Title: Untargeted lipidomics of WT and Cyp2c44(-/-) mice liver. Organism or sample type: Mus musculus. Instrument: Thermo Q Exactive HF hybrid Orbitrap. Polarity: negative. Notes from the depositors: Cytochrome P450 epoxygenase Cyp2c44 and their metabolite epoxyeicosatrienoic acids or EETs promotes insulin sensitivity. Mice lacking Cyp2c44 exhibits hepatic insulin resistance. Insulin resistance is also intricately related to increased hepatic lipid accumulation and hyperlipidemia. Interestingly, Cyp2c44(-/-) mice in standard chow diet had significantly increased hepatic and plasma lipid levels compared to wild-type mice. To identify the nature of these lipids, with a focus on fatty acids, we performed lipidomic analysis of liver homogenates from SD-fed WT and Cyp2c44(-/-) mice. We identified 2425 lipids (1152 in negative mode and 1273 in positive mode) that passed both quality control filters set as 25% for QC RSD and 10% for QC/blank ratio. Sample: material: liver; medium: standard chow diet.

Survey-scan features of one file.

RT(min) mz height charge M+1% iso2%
9.01 1531.2124 4.7e5 - - -
9.01 743.6050 3.9e5 - - -
9.01 1557.2284 3.7e5 - - -
9.01 1213.7671 3.6e5 1 74 -
9.01 749.7036 3.6e5 1 60 -
9.01 1553.2045 2.7e5 - - -
9.01 896.6360 2.1e5 - - -
9.03 1103.7326 8.1e5 1 79 24
9.03 826.6421 7.8e5 1 53 -
9.03 1263.8324 6.2e5 - - -
9.03 1491.1223 5.7e5 - - -
9.03 714.5435 5.6e5 - - -
9.03 852.6571 5.3e5 - - -
9.03 866.6298 4.8e5 - - -
9.03 1129.7486 4.7e5 1 90 -
9.03 698.5498 4.6e5 - - -
9.03 763.7194 4.5e5 1 59 -
9.03 1518.1394 3.3e5 - - -
9.03 767.6081 2.2e5 - - -
9.05 800.6273 1.3e6 1 50 -
9.05 872.6402 1.3e6 1 54 14
9.05 733.7088 1.2e6 1 57 19
9.05 747.7239 1.1e6 1 48 24
9.05 820.6095 1.1e6 1 46 -
9.05 934.6550 8.9e5 1 62 -
9.05 808.5858 7.2e5 - - -
9.05 713.5368 4.9e5 - - -
9.05 715.5500 4.7e5 1 55 -
9.05 777.7343 3.9e5 1 63 -
9.05 741.5965 3.6e5 - - -
9.05 805.7255 2.5e5 - - -
9.05 1479.9568 1.7e5 1 114 -
9.05 791.7133 1.6e5 - - -
9.07 1048.7389 6.2e5 1 69 -
9.07 1074.7524 5.0e5 1 55 -
9.07 783.6376 4.3e5 - - -
9.07 1193.7909 3.9e5 - - -
9.07 898.6547 1.7e5 - - -
9.07 763.6825 1.4e5 - - -
9.07 807.7419 1.4e5 - - -
9.09 806.6441 9.7e5 - - -
9.09 936.6712 8.1e5 1 50 17
9.09 732.5554 7.4e5 1 47 -
9.09 647.6354 5.4e5 1 57 -
9.09 712.5668 5.2e5 1 47 -
9.09 826.5609 4.5e5 1 47 -
9.09 850.5620 3.8e5 1 58 -
9.09 998.7256 3.5e5 1 69 -
9.09 1463.9607 2.8e5 1 72 57
9.09 742.5762 1.1e5 - - -
9.10 784.5873 1.4e6 1 48 -
9.10 807.6138 8.0e5 - - -
9.10 1189.7683 7.3e5 1 68 29
9.10 721.6716 6.7e5 1 64 -
9.10 673.6512 6.3e5 1 58 -
9.10 757.6193 6.3e5 - - -
9.10 1590.2924 6.2e5 - - -
9.10 872.6833 4.4e5 1 54 -
9.10 759.7251 4.0e5 1 69 -
9.10 204.4122 4.0e5 - - -
9.10 878.5931 2.8e5 1 54 -
9.10 855.5977 1.7e5 - - -
9.10 833.7998 1.4e5 - - -
9.10 829.5778 1.3e5 - - -
9.12 1050.7535 1.2e6 1 64 31
9.12 1016.7272 1.2e6 - - -
9.12 912.6692 1.1e6 1 53 -
9.12 551.5418 1.1e6 1 41 -
9.12 803.7504 1.1e6 1 56 -
9.12 708.6156 1.1e6 1 50 -
9.12 773.7406 9.1e5 1 53 -
9.12 661.6507 8.9e5 1 44 19
9.12 840.6582 7.2e5 1 53 -
9.12 789.7352 6.4e5 1 62 -
9.12 405.3018 5.6e5 1 28 -
9.12 638.5730 5.0e5 - - -
9.12 845.7972 4.5e5 - - -
9.12 847.7753 3.7e5 1 59 -
9.12 791.7488 3.6e5 1 42 -
9.12 861.7910 3.4e5 1 60 -
9.12 819.7420 3.2e5 1 56 -
9.12 889.8226 3.1e5 1 66 -
9.12 775.7190 3.1e5 1 61 -
9.12 755.6094 3.1e5 - - -
9.12 1030.7281 3.0e5 1 90 -
9.12 788.6186 2.9e5 1 56 -
9.12 1163.7528 2.9e5 - - -
9.12 785.7410 2.9e5 - - -
9.12 591.5728 2.8e5 - - -
9.12 465.4682 2.7e5 - - -
9.12 706.6026 2.5e5 - - -
9.12 703.6624 2.5e5 1 58 -
9.12 949.7358 2.4e5 1 55 -
9.12 537.5259 2.1e5 - - -
9.12 577.5570 2.0e5 - - -
9.12 833.7588 2.0e5 - - -
9.12 1013.7287 2.0e5 - - -
9.12 863.8077 1.9e5 - - -
9.12 815.7887 1.9e5 - - -
9.12 859.7764 1.9e5 - - -
9.12 887.8063 1.8e5 - - -
9.12 901.8240 1.8e5 - - -
9.12 947.7234 1.8e5 - - -
9.12 919.8355 1.7e5 - - -
9.12 845.7599 1.7e5 1 75 -
9.12 843.7825 1.7e5 1 55 -
9.12 847.8147 1.6e5 - - -
9.12 945.8471 1.6e5 - - -
9.12 905.8157 1.6e5 - - -
9.12 917.8165 1.6e5 - - -
9.12 259.1189 1.5e5 - - -
9.12 1215.7825 1.5e5 - - -
9.12 875.8089 1.5e5 - - -
9.12 903.7979 1.5e5 - - -
9.12 806.7319 1.4e5 - - -
9.12 549.5265 1.4e5 - - -
9.12 687.6676 1.3e5 - - -
9.12 717.6785 1.3e5 - - -
9.12 741.5658 1.3e5 - - -
9.12 904.8469 1.3e5 - - -
9.12 214.9693 1.2e5 - - -
9.14 689.6817 1.4e6 1 52 -
9.14 848.6169 1.4e6 1 48 -
9.14 764.5228 9.4e5 1 39 -
9.14 565.5568 9.2e5 1 45 -
9.14 775.7553 8.7e5 - - -
9.14 738.5092 7.6e5 1 44 -
9.14 1055.7334 7.5e5 1 82 -
9.14 691.6965 7.0e5 1 58 -
9.14 1081.7475 6.5e5 1 73 -
9.14 788.5214 6.2e5 1 44 -
9.14 714.5092 4.8e5 1 37 -
9.14 740.5226 3.1e5 - - -
9.14 810.6007 2.7e5 - - -
9.14 750.5822 2.0e5 - - -
9.14 593.5516 1.8e5 - - -
9.14 1502.2134 1.5e5 - - -
9.14 283.1919 1.3e5 - - -
9.16 797.6527 1.3e6 1 45 -
9.16 704.5594 9.3e5 - - -
9.16 214.4200 8.5e5 - - -
9.16 726.6268 7.0e5 - - -
9.16 861.6863 6.5e5 - - -
9.16 847.6490 5.9e5 1 38 -
9.16 214.6707 4.4e5 - - -
9.18 756.5901 1.4e6 1 47 -
9.18 863.6883 7.2e5 1 60 -
9.18 925.6644 6.3e5 1 66 -
9.18 824.6195 5.4e5 1 47 -
9.18 214.4266 4.5e5 - - -
9.18 844.6107 2.5e5 - - -
9.18 214.6773 2.4e5 - - -
9.18 700.6121 2.3e5 - - -
9.20 1585.2660 3.0e5 - - -
9.21 207.9224 6.5e5 - - -
9.21 1559.2483 5.1e5 1 95 -
9.21 208.1731 3.3e5 - - -
9.21 1587.2687 1.6e5 1 51 -
9.23 207.9161 1.1e6 2 13 -
9.23 746.5716 8.5e5 1 38 -
9.23 821.6326 8.1e5 1 48 37
9.23 787.7570 7.6e5 1 55 -
9.23 1451.2528 7.4e5 - - -
9.23 899.6469 7.3e5 1 52 -
9.23 680.5769 6.3e5 - - -
9.23 732.5771 6.2e5 1 40 12
9.23 789.7696 6.2e5 1 40 -
9.23 208.1668 5.4e5 - - -
9.23 681.5782 5.2e5 - - -
9.23 618.5803 4.6e5 - - -
9.23 776.7605 4.3e5 - - -
9.23 758.5922 4.3e5 1 49 -
9.23 1453.2606 3.9e5 - - -
9.23 874.6502 2.6e5 - - -
9.23 697.6182 2.6e5 - - -
9.23 726.5852 1.7e5 1 42 -
9.23 819.7821 1.7e5 - - -
9.25 654.5610 9.5e5 1 50 34
9.25 1052.7699 7.8e5 1 61 -
9.25 1076.7681 4.1e5 - - -
9.25 670.5996 3.1e5 - - -
9.25 706.5618 2.2e5 - - -
9.25 642.5503 1.9e5 - - -
9.25 1078.7805 1.4e5 - - -
9.25 809.6277 1.1e5 - - -
9.27 747.7244 1.4e6 1 56 -
9.27 786.6028 1.1e6 1 54 -
9.27 804.5773 5.8e5 1 46 -
9.27 846.8008 3.4e5 - - -
9.27 854.5944 2.5e5 - - -
9.27 801.7721 2.4e5 1 54 -
9.27 812.6185 2.3e5 - - -
9.27 1191.7821 1.6e5 - - -
9.29 785.6480 1.3e6 1 49 -
9.29 211.4200 8.7e5 - - -
9.29 835.6478 7.8e5 1 59 -
9.29 913.6641 7.4e5 - - -
9.29 820.6461 6.6e5 - - -
9.29 211.4265 5.2e5 - - -
9.29 211.6707 4.3e5 - - -
